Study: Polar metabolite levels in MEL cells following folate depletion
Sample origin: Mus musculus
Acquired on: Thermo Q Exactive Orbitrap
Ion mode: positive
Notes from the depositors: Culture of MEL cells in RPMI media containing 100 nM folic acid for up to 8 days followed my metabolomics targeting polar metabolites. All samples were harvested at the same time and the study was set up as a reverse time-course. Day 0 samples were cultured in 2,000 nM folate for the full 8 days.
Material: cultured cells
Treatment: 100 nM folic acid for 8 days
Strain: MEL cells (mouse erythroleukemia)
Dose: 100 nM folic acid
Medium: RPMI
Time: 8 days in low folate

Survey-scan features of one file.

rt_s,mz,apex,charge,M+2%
734,417.970,6.1e5,1,11
734,292.982,2.1e5,-,-
734,362.985,2.1e5,-,-
734,358.029,8.8e4,-,-
734,621.939,6.8e4,-,-
734,176.995,5.7e4,-,-
735,314.964,5.9e4,-,-
736,210.061,6.4e5,1,-
736,698.971,1.0e5,-,-
736,193.034,8.3e4,-,-
736,151.096,8.3e4,-,-
736,218.975,7.5e4,-,-
737,297.056,3.1e5,1,14
738,256.030,4.9e5,1,12
738,250.055,2.1e5,-,-
738,272.007,1.8e5,1,-
738,360.069,1.2e5,-,-
738,274.040,1.1e5,-,-
738,142.938,8.1e4,-,-
738,240.142,7.8e4,-,-
738,313.034,7.5e4,-,-
738,266.966,6.9e4,-,-
738,246.133,5.8e4,-,-
741,230.990,9.4e4,-,-
741,239.095,9.1e4,-,-
743,128.107,3.5e5,-,-
743,172.133,3.4e5,-,-
743,364.203,1.9e5,2,-
743,353.003,1.6e5,-,-
743,236.998,1.2e5,-,-
743,227.175,7.1e4,-,-
743,155.107,6.9e4,-,-
744,371.013,1.7e5,-,-
745,522.988,1.6e5,-,-
748,606.084,4.0e5,1,-
748,214.647,1.5e5,-,-
748,112.051,1.4e5,-,-
749,546.987,8.4e4,1,-
749,527.941,7.0e4,-,-
750,404.025,3.3e5,1,-
750,505.975,2.2e5,1,-
750,521.938,2.1e5,1,-
750,507.961,1.5e5,-,-
750,744.770,8.2e4,-,-
750,562.965,6.6e4,-,-
750,324.059,6.2e4,-,-
752,185.128,1.6e5,-,-
752,543.920,6.8e4,-,-
753,527.956,7.9e4,1,-
757,369.249,5.5e5,1,2
758,404.286,1.2e5,-,-
759,247.166,9.1e4,-,-
759,70.065,6.9e4,-,-
759,172.097,6.0e4,-,-
762,115.087,3.3e5,-,-
762,202.647,2.8e5,2,-
762,157.170,1.2e5,-,-
762,744.588,8.5e4,-,-
762,744.952,7.6e4,-,-
764,407.985,2.3e5,1,-
764,424.102,9.4e4,1,-
764,330.073,9.1e4,-,-
765,390.959,3.7e5,1,-
765,412.941,9.7e4,1,-
766,179.128,3.4e5,2,-
766,744.679,1.1e5,-,-
766,744.771,8.9e4,-,-
766,744.861,8.4e4,-,-
768,453.955,6.1e4,1,-
769,142.948,7.7e4,-,-
771,161.121,5.8e4,-,-
773,189.135,1.6e5,-,-
773,213.639,5.8e4,-,-
776,340.063,4.5e5,1,8
776,988.528,7.6e4,-,-
777,328.057,2.7e5,1,-
778,988.705,1.1e5,-,-
780,243.157,2.6e5,-,-
780,988.468,7.3e4,-,-
780,177.033,5.8e4,-,-
783,526.997,3.6e5,1,3
783,139.050,1.3e5,-,-
783,127.061,1.2e5,-,-
783,548.965,9.7e4,1,-
783,988.587,7.1e4,-,-
784,372.035,2.3e5,1,15
784,988.644,1.3e5,-,-
786,598.068,3.1e5,1,-
786,586.994,1.5e5,1,-
786,583.926,1.2e5,-,-
786,257.153,1.1e5,-,-
786,243.659,7.7e4,-,-
786,567.947,5.7e4,-,-
786,405.009,2.9e5,1,-
787,545.966,4.7e5,1,22
787,563.977,4.1e5,1,16
787,561.944,3.5e5,1,-
787,545.981,2.8e5,-,-
787,562.993,1.5e5,-,-
787,422.036,9.7e4,-,-
787,603.023,8.8e4,-,-
787,857.168,8.4e4,-,-
787,567.962,7.9e4,-,-
790,444.031,3.0e5,1,-
790,152.057,1.4e5,-,-
791,364.065,6.8e4,-,-
792,714.308,8.0e4,-,-
793,217.191,8.1e4,-,-
795,659.747,1.4e5,-,-
795,198.112,6.9e4,-,-
795,158.118,6.5e4,-,-
796,477.063,1.2e5,1,-
798,659.671,1.5e5,-,-
798,660.056,7.4e4,-,-
799,659.824,1.8e5,-,-
801,779.609,5.0e5,-,-
801,779.791,4.3e5,-,-
801,857.269,1.9e5,-,-
801,857.569,1.7e5,-,-
801,779.245,1.5e5,-,-
801,857.670,1.4e5,-,-
801,857.871,7.7e4,-,-
801,952.743,7.2e4,-,-
802,714.892,7.9e5,-,-
802,779.518,6.6e5,-,-
802,714.475,5.7e5,3,-
802,714.976,4.9e5,-,-
802,779.700,4.7e5,-,-
802,779.427,4.2e5,-,-
802,715.060,3.2e5,-,-
802,714.392,3.1e5,-,-
802,779.336,3.0e5,-,-
802,779.882,2.4e5,-,-
802,857.469,1.9e5,-,-
802,780.064,1.6e5,-,-
802,247.093,1.1e5,-,-
802,659.593,6.8e4,-,-
804,499.987,8.1e4,-,-
804,197.017,6.8e4,-,-
804,710.974,6.5e4,-,-
805,715.225,1.2e5,-,-
807,659.978,1.3e5,-,-
807,659.901,1.3e5,-,-
807,857.769,1.1e5,-,-
807,933.347,7.5e4,-,-
808,881.662,7.3e4,-,-
808,612.694,5.8e4,-,-
810,793.443,6.4e4,-,-
811,255.097,3.8e5,1,-
811,154.044,3.0e5,-,-
811,933.406,1.8e5,-,-
811,991.744,9.5e4,-,-
811,198.001,6.2e4,-,-
811,709.806,5.7e4,-,-
813,779.973,2.0e5,-,-
813,212.212,1.6e5,-,-
813,857.168,1.1e5,-,-
813,234.077,1.0e5,-,-
813,186.124,6.9e4,-,-
814,167.154,2.7e5,-,-
814,714.310,1.0e5,-,-
814,991.869,7.2e4,-,-
816,793.645,1.5e5,-,-
816,835.257,9.4e4,-,-
816,103.955,7.4e4,-,-
817,171.186,1.1e5,-,-
817,659.902,1.0e5,-,-
819,857.368,2.3e5,-,-
819,835.363,1.0e5,-,-
820,933.403,1.8e5,-,-
820,755.806,1.4e5,-,-
820,933.285,1.3e5,-,-
822,933.462,1.8e5,-,-
822,793.444,1.1e5,-,-
822,659.747,1.1e5,-,-
822,881.548,1.1e5,-,-
822,793.345,9.7e4,-,-
822,154.130,5.7e4,-,-
823,218.186,6.0e5,1,-
823,793.543,1.6e5,-,-
823,191.077,1.3e5,-,-
823,991.426,8.9e4,2,-
823,358.200,9.5e4,-,-
823,539.993,9.4e4,-,-
825,154.124,2.3e5,-,-
825,143.154,2.2e5,-,-
825,881.604,1.5e5,-,-
825,991.804,1.2e5,-,-
825,129.102,9.7e4,-,-
825,835.522,9.0e4,-,-
826,84.081,2.2e5,-,-
826,933.582,2.0e5,-,-
826,169.094,1.2e5,-,-
826,90.095,1.0e5,-,-
826,933.228,9.7e4,-,-
826,191.103,6.5e4,-,-
826,233.915,5.8e4,-,-
828,128.071,2.5e5,-,-
828,933.285,1.9e5,-,-
828,991.741,1.6e5,-,-
828,793.494,1.1e5,-,-
828,199.091,8.4e4,-,-
828,131.090,8.3e4,-,-
829,186.196,1.3e5,-,-
829,177.109,7.5e4,-,-
829,149.013,7.3e4,-,-
831,933.345,1.7e5,-,-
832,933.698,1.6e5,-,-
832,835.205,1.0e5,-,-
832,135.088,7.3e4,-,-
834,184.181,4.2e5,1,-
834,290.123,1.2e5,-,-
834,933.464,1.1e5,-,-
834,793.693,8.6e4,-,-
834,536.008,8.0e4,1,-
835,141.139,2.2e5,-,-
835,881.547,5.9e4,-,-
837,793.444,8.8e4,-,-
838,144.927,8.1e4,-,-
838,185.165,5.9e4,-,-
840,793.545,1.6e5,-,-
840,933.580,9.0e4,-,-
840,202.922,6.2e4,-,-
841,835.362,1.1e5,-,-
843,289.248,1.0e5,-,-
844,991.866,1.1e5,-,-
845,933.405,8.2e4,-,-
847,162.929,8.4e4,-,-
847,991.742,8.1e4,-,-
848,779.884,1.8e5,-,-
850,175.111,6.6e5,-,-
850,857.667,1.1e5,-,-
850,153.051,6.3e4,-,-
851,70.065,3.6e5,-,-
851,129.113,1.4e5,-,-
851,835.256,1.1e5,-,-
853,715.059,1.5e5,-,-
853,253.096,7.9e4,-,-
853,91.743,7.7e4,-,-
853,215.223,6.2e4,-,-
856,175.057,2.4e5,-,-
857,70.065,6.1e5,-,-
857,292.198,1.1e5,-,-
857,140.126,1.0e5,-,-
857,235.057,9.7e4,-,-
859,386.206,6.2e5,1,2
859,779.698,3.1e5,-,-
859,184.130,2.0e5,-,-
859,179.090,8.5e4,-,-
859,112.112,8.2e4,-,-
859,219.189,7.8e4,-,-
859,254.175,7.1e4,-,-
859,227.175,7.1e4,-,-
859,300.645,6.2e4,-,-
859,319.030,5.8e4,-,-
860,116.071,3.7e5,-,-
860,210.196,2.3e5,-,-
860,779.884,2.1e5,-,-
860,157.108,1.1e5,-,-
860,580.955,9.7e4,-,-
860,247.176,9.4e4,-,-
860,185.119,8.8e4,-,-
860,87.092,8.1e4,-,-
860,144.066,7.5e4,-,-
860,73.063,7.0e4,-,-
860,523.342,6.8e4,-,-
860,371.212,6.3e5,1,-
862,112.087,6.7e5,-,-
862,219.109,6.0e5,-,-
862,70.065,6.0e5,-,-
862,173.103,5.6e5,-,-
862,184.124,5.1e5,-,-
862,138.105,4.9e5,-,-
862,219.083,4.6e5,-,-
862,175.130,3.5e5,-,-
862,129.113,3.3e5,-,-
862,359.238,3.0e5,1,-
862,75.100,2.4e5,-,-
862,393.194,2.2e5,1,-
862,254.092,2.0e5,1,-
862,148.108,1.6e5,-,-
862,558.987,1.6e5,-,-
862,213.075,1.5e5,-,-
862,245.233,1.4e5,-,-
862,128.101,1.3e5,-,-
862,128.082,1.2e5,-,-
862,857.367,1.1e5,-,-
862,381.220,1.0e5,-,-
862,391.052,1.0e5,1,-
862,144.138,8.6e4,-,-
862,415.176,8.5e4,1,-
862,213.066,8.0e4,-,-
862,156.150,7.3e4,-,-
863,158.092,5.6e5,-,-
863,115.123,3.0e5,-,-
863,175.180,2.3e5,-,-
863,175.133,1.8e5,-,-
863,114.055,8.5e4,-,-
863,91.743,7.7e4,-,-
865,174.088,2.9e5,-,-
865,136.103,1.4e5,-,-
865,207.109,1.1e5,-,-
865,241.065,7.5e4,-,-
865,313.075,5.8e4,-,-
865,254.175,5.8e4,-,-
866,145.108,3.9e5,-,-
866,111.092,3.0e5,-,-
866,428.036,1.7e5,-,-
866,714.392,1.3e5,-,-
867,175.104,1.5e5,-,-
867,437.345,6.9e4,-,-
867,252.144,6.4e4,-,-
869,714.726,4.7e5,-,-
869,175.135,1.2e5,-,-
869,539.993,8.1e4,-,-
870,175.198,8.7e4,-,-
870,258.110,8.1e4,-,-
870,237.196,5.7e4,-,-
870,212.164,5.7e4,-,-
872,714.893,1.4e5,-,-
872,175.041,1.0e5,-,-
872,241.154,7.2e4,-,-
873,779.425,1.4e5,-,-
873,228.232,7.1e4,-,-
873,136.022,6.3e4,-,-
875,175.196,7.6e4,-,-
875,128.071,6.0e4,-,-
876,175.181,1.3e5,-,-
876,175.130,1.3e5,-,-
876,714.977,8.9e4,-,-
876,229.199,7.2e4,-,-
878,175.128,4.0e5,-,-
881,340.268,6.7e4,-,-
881,252.163,1.9e5,2,-
882,175.113,1.9e5,-,-
884,714.643,1.3e5,-,-
884,779.519,6.6e4,-,-
884,171.185,6.5e4,-,-
884,247.093,6.3e4,-,-
885,779.428,1.0e5,-,-
885,227.175,5.8e4,-,-
887,779.610,9.7e4,-,-
890,714.393,6.8e4,-,-
891,779.701,7.4e4,-,-
894,148.097,6.9e4,-,-
896,150.112,8.4e4,-,-
897,258.110,1.5e5,-,-
897,175.112,8.5e4,-,-
897,175.128,7.3e4,-,-
900,217.191,8.3e4,-,-
902,151.096,6.9e4,-,-
903,182.165,2.0e5,-,-
905,158.118,7.0e4,-,-
905,714.475,6.7e4,-,-
905,155.107,5.8e4,-,-
909,285.199,6.0e4,-,-
912,258.110,6.5e4,-,-
912,142.948,5.9e4,-,-
915,198.112,5.9e4,-,-
918,156.077,1.2e5,-,-
918,145.170,5.8e4,-,-
920,714.475,6.4e4,-,-
924,163.133,5.9e4,-,-
926,156.149,7.2e4,-,-
927,714.726,1.1e5,-,-
929,257.153,8.9e4,-,-
929,257.933,7.0e4,-,-
930,159.149,2.5e5,-,-
935,714.559,6.0e4,-,-
942,148.060,8.6e4,-,-
944,147.076,1.0e5,-,-
954,116.045,7.3e4,-,-
961,257.153,6.2e4,-,-
970,270.148,6.4e4,-,-
980,176.139,8.2e4,-,-
980,185.165,7.2e4,-,-
991,144.138,9.6e4,-,-
1006,287.244,6.8e4,-,-
1021,158.165,6.9e5,1,-
1036,221.017,6.0e4,-,-
1056,256.983,6.1e4,-,-
1062,346.982,7.9e4,-,-
1062,257.967,5.8e4,-,-
1071,157.134,2.0e5,-,-
1071,351.937,1.2e5,1,-
1074,233.967,8.7e4,-,-
1078,174.001,8.3e4,-,-
1086,198.001,1.5e5,-,-
1087,297.960,7.9e4,-,-
1093,197.017,1.9e5,-,-
1098,143.040,6.5e5,-,-
1098,144.065,9.6e4,-,-
1098,120.024,9.3e4,-,-
1098,274.944,5.7e4,-,-
1098,374.903,1.3e5,-,-
1099,102.013,8.3e4,-,-
1101,273.960,1.1e5,-,-
1105,119.040,1.1e5,-,-
1105,181.939,8.4e4,-,-
1105,155.990,7.7e4,-,-
